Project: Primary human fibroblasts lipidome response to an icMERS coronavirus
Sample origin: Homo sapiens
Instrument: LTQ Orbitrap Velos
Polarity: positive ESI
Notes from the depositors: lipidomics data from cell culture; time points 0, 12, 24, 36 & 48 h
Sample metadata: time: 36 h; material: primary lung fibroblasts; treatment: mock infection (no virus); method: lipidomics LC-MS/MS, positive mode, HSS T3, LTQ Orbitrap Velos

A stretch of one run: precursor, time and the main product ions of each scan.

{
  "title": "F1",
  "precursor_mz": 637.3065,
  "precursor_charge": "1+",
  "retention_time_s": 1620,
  "data": {"221.0766": 3, "353.3367": 3, "377.9962": 6, "393.1695": 13, "400.0725": 3, "469.1396": 4, "494.3540": 3, "502.8801": 11, "525.2299": 6, "581.2993": 36, "585.2015": 4, "619.7567": 3, "629.0994": 100}
}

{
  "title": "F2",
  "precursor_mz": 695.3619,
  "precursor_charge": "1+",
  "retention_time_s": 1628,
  "data": {"422.2894": 8, "549.6880": 13, "591.5646": 8, "593.5937": 13, "594.6035": 100, "595.6209": 15, "597.4860": 13, "621.6167": 12, "634.7078": 12, "636.6877": 9, "659.3370": 11, "676.8310": 12, "677.6673": 40, "686.7324": 16}
}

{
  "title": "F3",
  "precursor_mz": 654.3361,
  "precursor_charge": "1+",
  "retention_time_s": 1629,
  "data": {"311.2929": 6, "337.0234": 11, "338.1737": 3, "342.0385": 3, "368.2029": 4, "393.0866": 27, "449.1466": 3, "581.2411": 4, "598.2805": 6, "637.3062": 100, "654.3407": 55}
}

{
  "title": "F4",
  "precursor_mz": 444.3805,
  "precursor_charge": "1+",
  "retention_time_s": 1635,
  "data": {"171.0808": 14, "188.1522": 16, "223.1680": 17, "224.2495": 34, "311.8287": 17, "318.3079": 26, "363.3842": 14, "385.1353": 16, "386.4517": 26, "388.4022": 32, "409.3298": 15, "426.4423": 100, "427.4698": 82, "429.1432": 24}
}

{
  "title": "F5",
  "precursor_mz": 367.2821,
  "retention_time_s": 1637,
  "data": {"109.0322": 11, "123.1127": 12, "125.0927": 7, "137.0754": 9, "151.1364": 18, "165.0976": 15, "179.1279": 7, "191.1526": 8, "193.1869": 14, "307.2714": 11, "309.0312": 37, "331.2979": 31, "340.1113": 14, "349.3552": 100}
}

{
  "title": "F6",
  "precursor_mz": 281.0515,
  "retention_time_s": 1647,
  "data": {"95.1337": 14, "123.1225": 10, "137.1383": 19, "149.0927": 14, "167.1385": 7, "179.0963": 19, "193.1716": 10, "204.9823": 7, "221.1167": 8, "237.1572": 13, "239.1407": 7, "245.3022": 8, "263.2634": 100, "264.2661": 10}
}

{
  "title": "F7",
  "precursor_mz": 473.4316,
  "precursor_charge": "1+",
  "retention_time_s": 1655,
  "data": {"362.4067": 20, "388.2429": 19, "410.4901": 30, "413.3315": 54, "415.2397": 32, "417.3945": 55, "428.3452": 34, "429.3837": 26, "437.0691": 21, "441.3826": 30, "455.4678": 100, "456.3494": 64, "464.5055": 24, "473.4278": 23}
}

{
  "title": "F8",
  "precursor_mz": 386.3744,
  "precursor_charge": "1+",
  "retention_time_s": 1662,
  "data": {"130.0612": 6, "170.1465": 16, "217.2765": 13, "323.2891": 22, "330.3821": 15, "341.2545": 9, "343.1178": 8, "345.1456": 10, "350.2764": 18, "351.3768": 18, "354.3442": 13, "368.4039": 100, "369.3647": 66, "378.3580": 13}
}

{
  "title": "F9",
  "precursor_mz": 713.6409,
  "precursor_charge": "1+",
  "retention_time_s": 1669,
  "data": {"255.1592": 7, "328.3641": 100, "386.2887": 7, "387.1024": 7, "531.5880": 13, "625.5691": 7, "629.3942": 10, "653.2686": 12, "654.8102": 8, "669.4778": 7, "673.8890": 8, "695.7413": 27, "696.6663": 17, "705.1589": 7}
}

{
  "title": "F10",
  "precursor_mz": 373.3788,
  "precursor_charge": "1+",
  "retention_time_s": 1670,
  "data": {"91.0952": 36, "95.0846": 49, "191.2134": 29, "230.1727": 30, "312.3161": 100, "323.8452": 30, "371.2715": 58}
}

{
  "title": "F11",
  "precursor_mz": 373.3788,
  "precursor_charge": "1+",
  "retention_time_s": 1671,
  "data": {"191.2245": 11, "193.2242": 11, "253.2720": 10, "260.0925": 11, "261.2298": 18, "285.1866": 25, "303.3149": 15, "312.3813": 11, "313.2611": 27, "315.2602": 13, "343.6850": 12, "355.3456": 100, "356.2804": 85, "357.0815": 83}
}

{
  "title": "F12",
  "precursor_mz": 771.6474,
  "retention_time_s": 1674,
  "data": {"163.0325": 16, "355.1946": 17, "444.1425": 16, "447.4326": 14, "531.4712": 16, "603.9958": 18, "625.5301": 15, "628.6610": 14, "631.1387": 22, "690.5187": 14, "712.6569": 52, "713.3983": 32, "753.5858": 100, "754.6125": 38}
}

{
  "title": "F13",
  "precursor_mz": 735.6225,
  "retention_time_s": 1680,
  "data": {"183.9903": 100, "185.0276": 24, "405.7462": 20, "408.3959": 26, "449.7092": 17, "466.0526": 15, "550.6749": 27, "593.4940": 21, "611.8326": 18, "650.6297": 34, "675.6467": 51, "700.4860": 20, "717.6306": 42, "735.6255": 57}
}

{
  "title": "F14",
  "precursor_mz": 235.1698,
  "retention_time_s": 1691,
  "data": {"84.9969": 5, "106.9873": 5, "111.0274": 9, "118.1464": 100, "135.0941": 12, "137.1507": 5, "163.1500": 8, "175.1139": 9, "179.0287": 56, "189.1596": 13, "193.0471": 19, "207.2096": 11, "217.2592": 48, "219.1003": 6}
}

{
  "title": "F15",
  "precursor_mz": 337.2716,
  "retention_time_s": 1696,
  "data": {"123.1508": 17, "137.0539": 7, "151.0303": 8, "175.2023": 7, "193.1583": 13, "211.2482": 9, "261.2914": 10, "263.1195": 14, "277.2276": 9, "281.3070": 8, "301.2602": 72, "307.3463": 100, "319.3692": 98, "320.3524": 8}
}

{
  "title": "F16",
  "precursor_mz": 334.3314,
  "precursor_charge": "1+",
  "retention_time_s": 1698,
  "data": {"122.9663": 9, "156.0944": 7, "170.2217": 6, "212.1427": 7, "222.2097": 14, "224.2296": 7, "229.1305": 8, "254.2801": 6, "264.1995": 10, "274.0638": 7, "278.3449": 17, "299.3210": 32, "316.3460": 31, "317.3101": 100}
}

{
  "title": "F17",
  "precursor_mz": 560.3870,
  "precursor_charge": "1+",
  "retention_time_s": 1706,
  "data": {"235.1366": 12, "415.3440": 11, "427.4338": 15, "429.4343": 10, "435.3343": 16, "457.4365": 10, "473.3793": 28, "497.5403": 38, "500.3672": 31, "502.4424": 13, "515.2629": 16, "525.3660": 22, "542.4983": 63, "543.4791": 100}
}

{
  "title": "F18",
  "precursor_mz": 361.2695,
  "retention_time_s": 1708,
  "data": {"99.1216": 9, "111.0625": 13, "115.1319": 30, "121.0889": 9, "132.1536": 14, "149.1211": 9, "195.1498": 12, "251.1068": 8, "263.1922": 16, "286.9831": 8, "300.8534": 14, "305.2813": 100, "306.2307": 10, "319.3319": 11}
}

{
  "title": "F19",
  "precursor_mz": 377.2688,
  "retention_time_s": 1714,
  "data": {"128.9531": 7, "149.0237": 29, "204.9486": 3, "251.1868": 3, "297.8444": 3, "331.3079": 3, "359.2954": 5, "377.2647": 100}
}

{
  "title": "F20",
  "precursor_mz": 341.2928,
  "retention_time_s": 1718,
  "data": {"137.0488": 4, "172.0657": 5, "175.1631": 4, "209.1611": 6, "210.0995": 6, "257.2580": 4, "265.3145": 6, "267.2548": 41, "285.3105": 16, "296.2969": 17, "305.2801": 7, "323.3031": 100, "324.3456": 18, "325.1429": 8}
}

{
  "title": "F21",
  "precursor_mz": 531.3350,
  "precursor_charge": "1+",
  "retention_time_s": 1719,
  "data": {"315.2457": 20, "405.2850": 14, "411.4659": 13, "446.2134": 24, "467.3000": 13, "471.3033": 37, "472.5241": 14, "473.4272": 13, "475.3872": 19, "486.3390": 31, "495.4330": 17, "513.4441": 100, "514.5479": 23, "522.4166": 30}
}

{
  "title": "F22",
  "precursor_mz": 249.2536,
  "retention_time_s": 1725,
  "data": {"118.0709": 22, "132.0956": 100, "161.0820": 20, "176.1393": 19, "207.1311": 4, "231.2692": 11}
}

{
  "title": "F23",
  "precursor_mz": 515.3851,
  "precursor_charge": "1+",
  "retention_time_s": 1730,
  "data": {"351.3572": 29, "389.2865": 37, "430.2093": 35, "440.9993": 36, "455.3117": 23, "457.7051": 33, "459.3747": 67, "473.3700": 33, "479.5585": 24, "480.3716": 26, "497.5341": 100, "498.4242": 90, "503.8563": 35, "507.1585": 33}
}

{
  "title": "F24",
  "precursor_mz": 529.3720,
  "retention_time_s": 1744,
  "data": {"308.3036": 17, "311.2751": 14, "409.3929": 15, "413.3463": 23, "437.0964": 16, "445.6744": 20, "469.5058": 20, "471.4964": 17, "473.4655": 20, "484.3788": 29, "511.4090": 100, "512.5250": 29, "520.8873": 24, "521.6153": 13}
}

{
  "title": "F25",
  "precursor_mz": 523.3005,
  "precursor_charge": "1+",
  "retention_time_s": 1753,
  "data": {"116.9853": 16, "193.0899": 13, "221.1324": 10, "297.1837": 3, "309.2177": 7, "325.2300": 42, "401.2847": 100, "505.6129": 4}
}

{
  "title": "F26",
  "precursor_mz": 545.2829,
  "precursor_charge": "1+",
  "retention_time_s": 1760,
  "data": {"414.3122": 21, "457.3915": 17, "463.3446": 21, "471.4267": 21, "485.3464": 31, "486.2865": 12, "487.3838": 35, "498.3814": 24, "500.5778": 12, "509.4784": 21, "510.2992": 38, "513.4651": 15, "527.4325": 100, "528.4261": 33}
}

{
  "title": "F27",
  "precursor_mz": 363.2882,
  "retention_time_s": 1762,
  "data": {"88.9695": 9, "99.0654": 18, "113.0519": 7, "149.1384": 20, "177.2238": 13, "195.1562": 24, "237.1646": 9, "247.0948": 36, "265.1672": 33, "312.2682": 13, "317.3564": 17, "344.7453": 12, "345.4126": 100, "346.3717": 13}
}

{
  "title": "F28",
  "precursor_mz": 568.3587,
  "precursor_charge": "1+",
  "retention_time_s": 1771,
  "data": {"319.1782": 3, "460.3758": 4, "483.3847": 3, "505.3487": 9, "508.2927": 3, "523.4595": 100, "526.3411": 4, "549.4545": 7, "550.5861": 20, "551.6022": 40}
}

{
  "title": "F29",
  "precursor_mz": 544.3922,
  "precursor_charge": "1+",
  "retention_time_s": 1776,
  "data": {"374.3927": 24, "397.3943": 25, "423.3238": 16, "426.2791": 24, "457.4784": 38, "459.2382": 31, "481.3841": 29, "485.7737": 66, "497.4024": 21, "499.6805": 20, "508.6711": 27, "509.4824": 50, "526.4661": 100, "527.5022": 91}
}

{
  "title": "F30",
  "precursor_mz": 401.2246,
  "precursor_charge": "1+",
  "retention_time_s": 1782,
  "data": {"283.2639": 4, "289.0993": 2, "311.2951": 5, "312.2984": 11, "313.3011": 3, "345.1622": 26, "346.1650": 15, "401.2243": 100}
}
